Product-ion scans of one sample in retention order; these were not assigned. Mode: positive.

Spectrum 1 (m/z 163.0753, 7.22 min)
95.049;0.035 | 100.024;0.041 | 105.034;1.000 | 106.037;0.093 | 107.085;0.024 | 116.966;0.030 | 117.070;0.137 | 135.081;0.021 | 139.982;0.067 | 145.065;0.241 | 146.068;0.029 | 163.075;0.345

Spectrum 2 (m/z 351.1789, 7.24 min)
101.060;0.299 | 121.101;0.240 | 133.101;0.245 | 217.122;0.251 | 231.137;0.257 | 259.133;0.247 | 271.169;0.253 | 273.148;0.287 | 287.164;0.311 | 289.143;0.400 | 289.179;0.254 | 315.158;0.256 | 317.137;0.345 | 317.174;0.311 | 333.168;0.436 | 335.148;0.382 | 335.181;0.398 | 351.179;1.000

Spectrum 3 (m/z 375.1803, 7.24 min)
81.070;0.124 | 105.070;0.055 | 107.085;0.106 | 119.086;0.108 | 121.065;0.055 | 143.086;0.048 | 147.081;0.048 | 157.101;0.055 | 161.096;0.047 | 165.091;0.088 | 269.153;0.051 | 311.163;0.133 | 329.173;0.090 | 335.147;0.047 | 357.168;0.120 | 358.169;0.056 | 359.146;0.113 | 375.178;1.000

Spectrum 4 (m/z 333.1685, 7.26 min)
93.070;0.157 | 95.049;0.118 | 107.086;0.195 | 109.065;0.119 | 119.086;0.156 | 121.101;0.139 | 131.086;0.116 | 133.101;0.134 | 145.101;0.123 | 149.097;0.120 | 159.117;0.123 | 199.112;0.123 | 227.143;0.118 | 269.153;0.198 | 287.163;0.186 | 315.158;0.322 | 315.195;0.122 | 333.168;1.000

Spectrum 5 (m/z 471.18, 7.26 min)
95.049;0.023 | 109.101;0.023 | 123.080;0.022 | 133.101;0.024 | 151.075;0.021 | 195.063;0.268 | 196.065;0.036 | 213.074;0.189 | 281.099;0.458 | 282.101;0.074 | 299.110;0.260 | 300.113;0.048 | 367.135;0.189 | 368.140;0.023 | 385.147;0.139 | 386.151;0.043 | 449.055;0.069 | 471.183;1.000

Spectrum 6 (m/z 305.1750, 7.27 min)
83.049;0.182 | 93.070;0.156 | 107.086;0.249 | 119.085;0.178 | 133.101;0.168 | 157.102;0.173 | 159.081;0.174 | 159.117;0.276 | 161.096;0.170 | 171.117;0.268 | 188.107;0.187 | 197.080;0.296 | 241.158;0.167 | 245.153;0.177 | 259.169;0.255 | 287.164;0.284 | 289.144;0.160 | 305.173;1.000

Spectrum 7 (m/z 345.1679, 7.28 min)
81.070;0.113 | 83.049;0.103 | 87.044;0.056 | 95.049;0.056 | 119.086;0.107 | 121.101;0.107 | 123.081;0.099 | 135.081;0.061 | 173.096;0.058 | 191.106;0.052 | 193.085;0.051 | 281.154;0.091 | 299.128;0.055 | 299.164;0.105 | 305.135;0.057 | 327.159;0.149 | 327.195;0.052 | 345.169;1.000

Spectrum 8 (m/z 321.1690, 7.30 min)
81.070;0.144 | 107.086;0.154 | 109.065;0.144 | 121.101;0.184 | 133.101;0.156 | 145.101;0.174 | 157.101;0.189 | 159.117;0.161 | 171.117;0.141 | 173.096;0.176 | 257.153;0.251 | 261.148;0.155 | 275.164;0.202 | 285.148;0.150 | 303.159;0.272 | 304.161;0.144 | 305.137;0.170 | 321.168;1.000

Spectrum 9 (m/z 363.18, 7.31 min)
85.065;0.292 | 95.086;0.159 | 107.086;0.202 | 109.065;0.158 | 119.085;0.173 | 133.101;0.181 | 149.096;0.192 | 157.102;0.182 | 167.107;0.383 | 171.116;0.222 | 299.164;0.220 | 317.173;0.197 | 327.159;0.203 | 329.175;0.237 | 345.170;0.283 | 347.149;0.196 | 347.185;0.197 | 363.178;1.000

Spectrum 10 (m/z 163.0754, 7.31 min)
95.049;0.032 | 105.034;1.000 | 106.037;0.101 | 139.982;0.024 | 145.065;0.048 | 163.075;0.279

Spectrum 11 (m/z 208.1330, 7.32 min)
84.960;1.000 | 102.970;0.200 | 107.086;0.055 | 120.981;0.072 | 121.101;0.048 | 125.986;0.170 | 131.085;0.047 | 135.044;0.240 | 143.997;0.358 | 147.117;0.040 | 149.060;0.069 | 149.096;0.073 | 150.066;0.051 | 162.007;0.038 | 163.112;0.043 | 173.132;0.064 | 191.143;0.067 | 208.133;0.358

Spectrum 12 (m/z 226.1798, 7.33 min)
81.070;0.345 | 83.086;0.292 | 90.977;0.114 | 93.070;0.145 | 95.086;0.275 | 97.065;0.106 | 97.101;0.178 | 100.112;0.323 | 107.086;0.262 | 111.081;0.104 | 121.101;0.218 | 163.148;0.342 | 180.175;0.714 | 181.159;0.110 | 181.178;0.115 | 208.170;0.109 | 209.151;0.232 | 226.180;1.000

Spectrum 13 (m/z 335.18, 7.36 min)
81.070;0.192 | 95.086;0.297 | 145.102;0.256 | 157.102;0.250 | 157.123;0.242 | 171.117;0.212 | 185.133;0.195 | 243.138;0.227 | 271.168;0.318 | 273.148;0.273 | 289.143;0.229 | 289.180;0.242 | 291.216;0.195 | 299.164;0.248 | 301.142;0.219 | 317.174;0.333 | 319.154;0.237 | 335.184;1.000

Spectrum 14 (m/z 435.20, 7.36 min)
81.070;0.128 | 83.049;0.123 | 85.065;0.131 | 95.049;0.221 | 121.065;0.207 | 133.101;0.133 | 145.101;0.262 | 147.081;0.125 | 149.024;0.115 | 157.102;0.125 | 169.102;0.130 | 241.123;0.112 | 359.149;0.120 | 373.202;0.129 | 401.157;0.128 | 417.190;0.293 | 419.207;0.253 | 435.203;1.000

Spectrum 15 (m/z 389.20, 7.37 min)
81.070;0.143 | 93.070;0.078 | 95.086;0.149 | 99.044;0.084 | 107.086;0.159 | 109.065;0.081 | 119.086;0.083 | 121.065;0.077 | 121.101;0.086 | 135.080;0.139 | 145.101;0.141 | 171.117;0.136 | 183.116;0.099 | 311.161;0.080 | 325.180;0.137 | 371.186;0.195 | 373.163;0.081 | 389.195;1.000

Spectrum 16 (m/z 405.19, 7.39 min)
93.070;0.106 | 97.065;0.108 | 107.085;0.117 | 119.086;0.132 | 123.081;0.104 | 131.086;0.101 | 135.117;0.098 | 145.101;0.168 | 157.102;0.104 | 161.096;0.113 | 234.930;0.115 | 283.169;0.103 | 325.179;0.099 | 341.175;0.099 | 371.186;0.176 | 387.178;0.119 | 389.197;0.132 | 405.190;1.000

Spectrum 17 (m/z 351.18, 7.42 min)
119.086;0.025 | 246.923;0.036 | 264.934;0.834 | 273.147;0.029 | 282.944;1.000 | 287.164;0.026 | 287.950;0.288 | 289.142;0.031 | 289.179;0.025 | 300.955;0.032 | 305.960;0.187 | 307.153;0.027 | 317.137;0.025 | 317.174;0.034 | 333.170;0.034 | 335.148;0.030 | 335.185;0.034 | 351.178;0.109

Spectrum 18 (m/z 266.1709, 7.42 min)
93.070;0.005 | 95.085;0.005 | 107.086;0.006 | 119.086;0.007 | 207.100;0.005 | 207.136;0.005 | 217.122;0.008 | 235.133;0.011 | 249.149;0.010 | 249.185;0.007 | 266.170;1.000

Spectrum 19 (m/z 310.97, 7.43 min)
81.070;0.035 | 107.086;0.039 | 119.086;0.044 | 121.101;0.035 | 123.080;0.041 | 133.101;0.044 | 235.133;0.040 | 246.924;0.039 | 259.169;0.034 | 264.934;0.748 | 265.937;0.095 | 277.145;0.034 | 282.944;1.000 | 283.948;0.118 | 287.949;0.104 | 294.221;0.142 | 295.153;0.035 | 305.960;0.057

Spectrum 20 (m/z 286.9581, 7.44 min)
95.085;0.027 | 98.984;1.000 | 111.044;0.032 | 125.000;0.702 | 126.003;0.021 | 160.977;0.544 | 162.974;0.258 | 186.992;0.074 | 188.989;0.036 | 222.969;0.237 | 224.966;0.428 | 225.969;0.033 | 243.140;0.025 | 264.933;0.054 | 269.153;0.021 | 270.222;0.098 | 282.944;0.064 | 286.958;0.356

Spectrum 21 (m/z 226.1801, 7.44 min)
81.070;0.261 | 83.086;0.251 | 93.070;0.109 | 95.086;0.224 | 97.065;0.074 | 97.101;0.165 | 107.086;0.204 | 111.080;0.082 | 121.101;0.179 | 124.112;0.073 | 163.148;0.337 | 173.132;0.089 | 180.175;0.696 | 181.159;0.103 | 181.178;0.122 | 198.185;0.096 | 208.170;0.108 | 226.180;1.000

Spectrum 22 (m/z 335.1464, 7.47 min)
100.024;0.171 | 119.086;0.176 | 121.966;0.176 | 133.101;0.167 | 159.117;0.170 | 244.925;0.204 | 267.942;0.250 | 271.169;0.191 | 273.148;0.246 | 289.179;0.178 | 289.984;0.235 | 299.165;0.192 | 311.929;0.189 | 317.137;0.176 | 317.174;0.300 | 318.175;0.188 | 319.155;0.351 | 335.146;1.000

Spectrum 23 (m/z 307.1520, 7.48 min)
101.060;0.167 | 107.086;0.314 | 109.065;0.155 | 119.086;0.156 | 121.101;0.212 | 135.081;0.163 | 145.101;0.184 | 159.117;0.162 | 171.117;0.173 | 187.112;0.182 | 201.128;0.183 | 229.123;0.158 | 243.138;0.217 | 261.148;0.163 | 289.143;0.189 | 289.180;0.267 | 291.160;0.168 | 307.152;1.000

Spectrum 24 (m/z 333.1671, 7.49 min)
95.086;0.111 | 107.085;0.111 | 119.086;0.116 | 121.966;0.149 | 133.101;0.118 | 135.080;0.128 | 145.101;0.111 | 159.117;0.124 | 227.143;0.111 | 255.137;0.133 | 265.901;0.122 | 265.926;0.118 | 269.153;0.156 | 286.938;0.127 | 287.163;0.164 | 315.159;0.220 | 315.196;0.154 | 333.167;1.000

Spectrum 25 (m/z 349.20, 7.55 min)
93.070;0.242 | 107.086;0.233 | 109.065;0.226 | 121.101;0.287 | 145.101;0.279 | 157.101;0.237 | 171.117;0.234 | 285.148;0.224 | 285.185;0.226 | 287.164;0.359 | 303.159;0.223 | 305.174;0.263 | 313.179;0.247 | 315.159;0.292 | 331.156;0.346 | 331.184;0.338 | 333.169;0.377 | 349.200;1.000

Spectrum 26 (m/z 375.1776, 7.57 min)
85.065;0.060 | 95.085;0.078 | 105.070;0.149 | 107.085;0.063 | 119.085;0.105 | 133.101;0.069 | 157.101;0.067 | 159.117;0.062 | 161.097;0.068 | 173.096;0.063 | 189.091;0.059 | 209.133;0.059 | 297.148;0.118 | 311.161;0.098 | 313.178;0.075 | 329.175;0.152 | 357.169;0.118 | 375.179;1.000

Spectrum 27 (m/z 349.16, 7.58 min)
95.085;0.145 | 105.070;0.159 | 107.085;0.178 | 109.101;0.179 | 133.101;0.166 | 145.101;0.170 | 149.096;0.148 | 159.117;0.143 | 173.096;0.179 | 187.112;0.194 | 285.149;0.198 | 285.185;0.174 | 287.163;0.175 | 303.158;0.210 | 331.153;0.219 | 331.191;0.224 | 333.169;0.221 | 349.162;1.000

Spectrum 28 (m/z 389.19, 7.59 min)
81.070;0.078 | 91.054;0.089 | 105.070;0.096 | 107.085;0.069 | 119.086;0.089 | 123.081;0.081 | 143.085;0.067 | 161.095;0.079 | 173.096;0.082 | 197.132;0.074 | 199.111;0.067 | 311.163;0.172 | 325.179;0.083 | 349.163;0.071 | 353.174;0.074 | 371.186;0.209 | 373.160;0.072 | 389.195;1.000

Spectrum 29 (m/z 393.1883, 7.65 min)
93.070;0.163 | 107.086;0.226 | 109.065;0.220 | 119.085;0.183 | 123.080;0.190 | 135.080;0.182 | 147.117;0.163 | 171.117;0.178 | 241.122;0.168 | 265.141;0.330 | 269.153;0.207 | 329.174;0.217 | 331.190;0.284 | 359.185;0.267 | 375.179;0.189 | 377.159;0.172 | 377.198;0.219 | 393.189;1.000

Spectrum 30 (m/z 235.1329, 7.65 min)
83.086;1.000 | 101.096;0.436 | 119.085;0.403 | 131.086;0.260 | 133.101;0.436 | 147.118;0.236 | 159.118;0.332 | 159.139;0.241 | 161.097;0.244 | 175.076;0.237 | 175.113;0.320 | 175.149;0.309 | 177.055;0.374 | 179.107;0.277 | 189.128;0.350 | 203.071;0.322 | 217.123;0.279 | 235.133;0.973

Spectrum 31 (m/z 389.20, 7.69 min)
87.044;0.065 | 93.070;0.119 | 95.086;0.107 | 107.085;0.134 | 143.085;0.054 | 145.101;0.051 | 171.117;0.055 | 173.132;0.060 | 183.116;0.052 | 211.149;0.055 | 255.139;0.055 | 265.160;0.053 | 297.185;0.062 | 325.140;0.055 | 325.179;0.054 | 349.165;0.055 | 373.165;0.065 | 389.194;1.000

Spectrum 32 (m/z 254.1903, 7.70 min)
95.086;0.006 | 109.101;0.006 | 181.086;0.006 | 210.128;0.005 | 211.135;0.006 | 214.120;0.242 | 224.144;0.007 | 225.151;0.007 | 237.149;0.006 | 239.167;0.006 | 254.190;1.000

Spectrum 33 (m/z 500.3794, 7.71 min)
99.081;0.058 | 101.096;0.034 | 115.075;0.126 | 117.091;1.000 | 118.094;0.083 | 175.133;0.421 | 176.136;0.039 | 233.175;0.111 | 291.216;0.034 | 447.349;0.070 | 448.350;0.036 | 483.352;0.032

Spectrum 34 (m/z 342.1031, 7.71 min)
95.086;0.028 | 107.085;0.022 | 119.086;0.022 | 266.015;0.021 | 268.978;0.093 | 269.979;0.046 | 282.047;0.043 | 284.025;0.143 | 285.008;0.307 | 286.010;0.121 | 292.030;0.024 | 303.019;0.045 | 307.153;0.025 | 308.061;0.069 | 309.062;0.028 | 324.093;1.000 | 325.094;0.418 | 342.103;0.091

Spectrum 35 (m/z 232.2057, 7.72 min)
91.054;0.010 | 105.070;0.013 | 119.049;0.183 | 131.086;0.017 | 145.101;0.019 | 159.081;0.015 | 159.117;0.021 | 173.096;0.034 | 173.132;0.017 | 175.112;0.017 | 177.090;0.011 | 187.112;0.020 | 187.148;0.014 | 192.138;0.361 | 215.107;0.054 | 215.144;0.017 | 232.206;1.000

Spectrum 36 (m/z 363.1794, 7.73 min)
90.977;0.132 | 93.070;0.133 | 109.065;0.166 | 133.101;0.177 | 145.101;0.182 | 149.023;0.138 | 159.117;0.169 | 173.096;0.149 | 187.112;0.152 | 283.169;0.168 | 285.148;0.131 | 299.164;0.238 | 317.175;0.132 | 327.159;0.161 | 329.137;0.133 | 329.174;0.160 | 345.170;0.224 | 363.179;1.000

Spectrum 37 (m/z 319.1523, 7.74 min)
91.054;0.171 | 95.049;0.158 | 107.085;0.161 | 119.085;0.190 | 131.085;0.146 | 131.106;0.222 | 145.101;0.177 | 171.117;0.171 | 185.081;0.266 | 185.133;0.149 | 199.112;0.153 | 227.143;0.174 | 273.148;0.198 | 273.185;0.148 | 301.142;0.172 | 301.179;0.139 | 303.158;0.160 | 319.153;1.000

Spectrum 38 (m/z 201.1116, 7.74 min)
83.086;0.040 | 95.085;0.048 | 99.044;1.000 | 100.047;0.061 | 103.075;0.051 | 109.101;0.074 | 128.143;0.034 | 137.096;0.085 | 155.107;0.302 | 156.110;0.040 | 165.091;0.027 | 183.102;0.445 | 184.105;0.064 | 201.112;0.059

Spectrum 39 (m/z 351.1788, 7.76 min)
107.086;0.287 | 133.101;0.248 | 135.080;0.258 | 145.101;0.392 | 159.117;0.304 | 171.117;0.296 | 173.096;0.343 | 185.133;0.272 | 213.127;0.274 | 245.154;0.255 | 271.169;0.302 | 287.165;0.332 | 289.179;0.404 | 307.189;0.275 | 317.175;0.292 | 333.168;0.360 | 335.185;0.399 | 351.179;1.000

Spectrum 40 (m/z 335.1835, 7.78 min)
95.086;0.260 | 107.086;0.243 | 109.101;0.165 | 123.080;0.187 | 133.101;0.227 | 145.101;0.227 | 157.101;0.163 | 159.117;0.285 | 171.117;0.249 | 185.132;0.169 | 243.138;0.213 | 257.153;0.202 | 271.169;0.201 | 299.164;0.204 | 317.173;0.231 | 317.210;0.229 | 319.153;0.244 | 335.184;1.000

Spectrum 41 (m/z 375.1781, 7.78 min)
93.070;0.055 | 95.086;0.057 | 107.086;0.114 | 109.065;0.076 | 119.086;0.059 | 133.101;0.118 | 135.117;0.061 | 145.101;0.126 | 157.101;0.068 | 169.101;0.062 | 241.123;0.059 | 297.148;0.059 | 315.159;0.055 | 329.176;0.066 | 357.169;0.142 | 357.210;0.123 | 359.187;0.057 | 375.178;1.000

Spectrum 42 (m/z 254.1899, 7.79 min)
214.120;0.617 | 254.190;1.000

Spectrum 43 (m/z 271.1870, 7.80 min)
95.085;0.005 | 109.101;0.005 | 271.188;1.000

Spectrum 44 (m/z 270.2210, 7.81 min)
270.222;1.000

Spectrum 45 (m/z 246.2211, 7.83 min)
81.070;0.010 | 119.086;0.008 | 124.087;0.378 | 133.101;0.010 | 145.101;0.009 | 148.087;0.013 | 159.081;0.008 | 159.117;0.014 | 165.114;0.012 | 174.128;0.009 | 183.117;0.011 | 187.112;0.015 | 201.127;0.017 | 229.123;0.026 | 246.222;1.000

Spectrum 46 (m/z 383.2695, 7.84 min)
119.049;0.243 | 192.138;1.000 | 193.142;0.142

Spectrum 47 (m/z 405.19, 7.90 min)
93.070;0.114 | 95.049;0.191 | 95.086;0.193 | 107.086;0.099 | 119.085;0.098 | 131.085;0.108 | 135.081;0.106 | 157.101;0.095 | 163.076;0.087 | 183.117;0.091 | 195.117;0.092 | 343.191;0.121 | 345.169;0.123 | 371.185;0.090 | 373.165;0.087 | 387.179;0.206 | 389.197;0.199 | 405.189;1.000

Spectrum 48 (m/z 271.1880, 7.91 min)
271.188;1.000 | 271.224;0.140

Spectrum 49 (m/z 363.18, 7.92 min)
83.049;0.206 | 90.977;0.203 | 95.086;0.157 | 133.101;0.192 | 149.023;0.166 | 157.101;0.160 | 225.128;0.159 | 271.169;0.171 | 283.170;0.234 | 299.164;0.250 | 301.143;0.185 | 301.180;0.217 | 317.174;0.157 | 319.191;0.170 | 329.175;0.199 | 345.170;0.239 | 347.186;0.268 | 363.179;1.000

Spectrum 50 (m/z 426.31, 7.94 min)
101.060;1.000 | 102.063;0.066 | 115.087;0.044 | 117.091;0.036 | 385.162;0.031

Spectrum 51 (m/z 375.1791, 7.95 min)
93.070;0.063 | 95.086;0.061 | 107.086;0.122 | 109.065;0.076 | 119.086;0.134 | 121.065;0.060 | 145.102;0.113 | 157.102;0.061 | 173.133;0.061 | 183.117;0.134 | 297.150;0.065 | 311.165;0.067 | 313.180;0.075 | 329.174;0.130 | 335.145;0.059 | 357.170;0.128 | 357.209;0.065 | 375.179;1.000

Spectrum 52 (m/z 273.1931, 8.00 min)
93.070;0.006 | 95.086;0.010 | 111.044;0.014 | 171.117;0.007 | 213.128;0.008 | 233.116;0.006 | 255.138;0.009 | 256.207;0.008 | 273.194;1.000

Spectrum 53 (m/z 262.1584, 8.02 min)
85.101;0.048 | 90.977;0.032 | 95.086;0.023 | 113.096;0.024 | 121.101;0.023 | 157.123;1.000 | 159.117;0.022 | 203.106;0.027 | 245.154;0.036 | 262.159;0.620

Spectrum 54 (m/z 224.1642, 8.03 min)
93.070;0.057 | 95.086;0.053 | 97.065;0.046 | 107.086;0.059 | 109.065;0.032 | 119.086;0.038 | 121.102;0.038 | 152.107;0.033 | 163.099;0.041 | 164.107;0.211 | 165.055;0.051 | 165.091;0.079 | 165.127;0.037 | 178.123;0.038 | 206.154;0.644 | 207.138;0.074 | 207.158;0.106 | 224.165;1.000

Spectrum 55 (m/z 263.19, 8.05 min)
85.101;0.040 | 118.065;0.026 | 157.123;1.000 | 158.126;0.125 | 247.136;0.042

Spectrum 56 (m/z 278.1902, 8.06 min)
157.123;1.000 | 158.126;0.123

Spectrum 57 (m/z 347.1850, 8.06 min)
81.070;0.122 | 91.054;0.066 | 95.086;0.157 | 99.044;0.128 | 107.086;0.065 | 109.029;0.255 | 109.101;0.062 | 123.080;0.059 | 135.080;0.060 | 143.086;0.066 | 151.076;0.063 | 157.101;0.059 | 171.117;0.064 | 185.097;0.063 | 283.170;0.137 | 301.178;0.119 | 329.174;0.158 | 347.184;1.000

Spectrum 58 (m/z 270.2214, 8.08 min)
109.029;0.011 | 177.091;0.006 | 270.222;1.000

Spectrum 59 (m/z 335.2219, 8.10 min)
81.070;0.330 | 95.086;0.457 | 109.101;0.313 | 119.086;0.318 | 121.101;0.326 | 159.117;0.438 | 171.117;0.310 | 173.133;0.471 | 205.122;0.309 | 217.123;0.398 | 219.138;0.332 | 243.138;0.448 | 299.200;0.442 | 305.210;0.410 | 317.174;0.428 | 317.211;1.000 | 318.215;0.345 | 335.221;0.896

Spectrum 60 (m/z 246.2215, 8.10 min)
95.086;0.008 | 110.060;0.008 | 115.075;0.023 | 119.086;0.008 | 124.087;0.307 | 145.101;0.009 | 148.087;0.011 | 159.117;0.010 | 160.112;0.009 | 173.097;0.009 | 187.075;0.011 | 187.112;0.012 | 201.127;0.009 | 206.191;0.031 | 228.233;0.008 | 229.123;0.018 | 232.038;0.007 | 246.222;1.000

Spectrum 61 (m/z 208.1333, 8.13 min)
79.055;0.035 | 84.960;1.000 | 102.970;0.204 | 105.034;0.192 | 107.085;0.039 | 120.981;0.071 | 121.101;0.028 | 123.044;0.114 | 125.986;0.162 | 135.117;0.029 | 143.997;0.359 | 149.060;0.077 | 149.096;0.034 | 149.133;0.030 | 150.066;0.058 | 162.007;0.033 | 191.143;0.030 | 208.133;0.856

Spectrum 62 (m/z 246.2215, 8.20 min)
81.070;0.007 | 95.086;0.012 | 117.000;0.014 | 124.087;0.289 | 145.101;0.006 | 148.087;0.012 | 159.117;0.010 | 165.114;0.008 | 169.159;0.007 | 173.132;0.008 | 187.112;0.013 | 201.128;0.008 | 206.190;0.101 | 228.232;0.007 | 229.086;0.007 | 229.122;0.013 | 229.160;0.008 | 246.222;1.000

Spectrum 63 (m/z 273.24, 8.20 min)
81.070;0.009 | 95.085;0.013 | 109.101;0.011 | 119.086;0.009 | 133.101;0.009 | 147.117;0.008 | 171.117;0.010 | 187.028;0.008 | 188.107;0.014 | 213.128;0.008 | 227.143;0.009 | 229.069;0.009 | 255.138;0.014 | 273.241;1.000

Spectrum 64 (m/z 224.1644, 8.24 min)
93.070;0.094 | 95.086;0.064 | 107.086;0.050 | 109.101;0.100 | 121.065;0.070 | 138.092;0.111 | 147.117;0.066 | 164.107;0.228 | 165.055;0.074 | 165.091;0.106 | 165.127;0.062 | 169.086;0.172 | 180.174;0.070 | 193.122;0.081 | 206.154;0.734 | 207.138;0.190 | 207.157;0.145 | 224.165;1.000

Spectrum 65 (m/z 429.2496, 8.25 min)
83.049;0.037 | 111.044;0.033 | 149.096;0.027 | 153.055;0.061 | 181.049;0.119 | 191.107;0.078 | 209.117;0.493 | 210.121;0.078 | 219.102;0.059 | 237.112;1.000 | 238.115;0.167 | 265.179;0.031 | 293.175;0.293 | 294.176;0.056 | 355.176;0.081 | 411.238;0.276 | 412.243;0.081 | 429.243;0.053

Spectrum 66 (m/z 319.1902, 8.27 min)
81.070;0.204 | 93.070;0.167 | 95.086;0.242 | 109.101;0.244 | 119.086;0.184 | 145.101;0.279 | 159.117;0.225 | 163.112;0.261 | 199.112;0.186 | 213.128;0.175 | 257.153;0.169 | 283.170;0.206 | 301.144;0.192 | 301.180;0.453 | 302.185;0.175 | 302.247;0.170 | 303.159;0.221 | 319.189;1.000

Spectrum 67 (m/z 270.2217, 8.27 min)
248.124;0.020 | 270.222;1.000

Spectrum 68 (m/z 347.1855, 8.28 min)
81.070;0.137 | 91.054;0.120 | 105.070;0.073 | 107.085;0.125 | 109.102;0.072 | 119.086;0.072 | 121.065;0.068 | 131.086;0.068 | 133.101;0.115 | 151.075;0.128 | 159.117;0.106 | 163.133;0.065 | 169.086;0.181 | 297.100;0.087 | 301.180;0.068 | 311.163;0.070 | 329.175;0.173 | 347.185;1.000

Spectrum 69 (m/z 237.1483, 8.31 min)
81.070;0.272 | 83.086;0.198 | 93.070;0.207 | 95.086;0.378 | 107.086;0.301 | 109.101;0.240 | 121.101;0.317 | 133.102;0.283 | 135.081;0.252 | 159.118;0.292 | 161.096;0.305 | 177.091;0.271 | 177.128;0.241 | 179.107;0.283 | 191.143;0.268 | 195.138;0.244 | 219.139;0.321 | 237.149;1.000

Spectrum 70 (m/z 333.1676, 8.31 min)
81.070;0.156 | 91.054;0.165 | 93.070;0.080 | 95.086;0.156 | 105.070;0.153 | 107.086;0.139 | 119.086;0.165 | 145.101;0.073 | 199.097;0.176 | 227.145;0.078 | 271.169;0.157 | 287.165;0.082 | 299.164;0.172 | 315.160;0.107 | 315.194;0.183 | 316.262;0.125 | 317.174;0.073 | 333.168;1.000

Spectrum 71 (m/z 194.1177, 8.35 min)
81.070;0.020 | 93.070;0.030 | 95.086;0.022 | 107.049;0.044 | 107.086;0.032 | 109.101;0.016 | 121.101;0.035 | 135.044;0.584 | 135.080;0.035 | 135.117;0.038 | 136.048;0.061 | 137.073;0.018 | 139.039;0.045 | 149.097;0.016 | 149.133;0.018 | 160.075;0.027 | 163.076;0.026 | 194.118;1.000

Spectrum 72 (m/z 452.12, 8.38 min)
81.070;0.021 | 138.128;1.000 | 139.131;0.075 | 288.232;0.048 | 289.237;0.033 | 290.248;0.250 | 291.251;0.064 | 324.208;0.047 | 416.145;0.043 | 452.122;0.814

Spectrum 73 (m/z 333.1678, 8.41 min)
81.070;0.047 | 93.070;0.092 | 95.086;0.112 | 107.086;0.077 | 109.065;0.051 | 133.102;0.096 | 145.101;0.081 | 159.117;0.047 | 171.117;0.085 | 173.133;0.086 | 199.112;0.085 | 271.169;0.094 | 273.149;0.081 | 315.158;0.090 | 315.195;0.105 | 316.264;0.111 | 317.175;0.080 | 333.168;1.000

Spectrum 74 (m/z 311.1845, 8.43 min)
81.070;0.083 | 95.086;0.080 | 107.086;0.114 | 109.101;0.091 | 121.101;0.083 | 127.075;0.085 | 163.112;0.091 | 181.122;0.086 | 209.118;1.000 | 210.121;0.126 | 237.112;0.739 | 238.116;0.113 | 255.123;0.182 | 265.180;0.331 | 293.174;0.225 | 294.179;0.092 | 294.220;0.159 | 311.185;0.188

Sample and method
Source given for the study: environmental samples
Acquired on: Q Exactive
Study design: Non-targeted LC-MS/MS of solid-phase (PPL) extracted dissolved organic matter from marine water sampled in a bay. The runs are samples of different extraction volumes plus many blanks; no treatment comparison is designed.
Preparation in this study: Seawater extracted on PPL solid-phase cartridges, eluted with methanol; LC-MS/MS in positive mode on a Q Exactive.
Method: positive mode
Material: seawater dissolved organic matter
Extract: PPL solid-phase extraction
Study: Marine DOM Hawaii K-Bay Survey
Keywords: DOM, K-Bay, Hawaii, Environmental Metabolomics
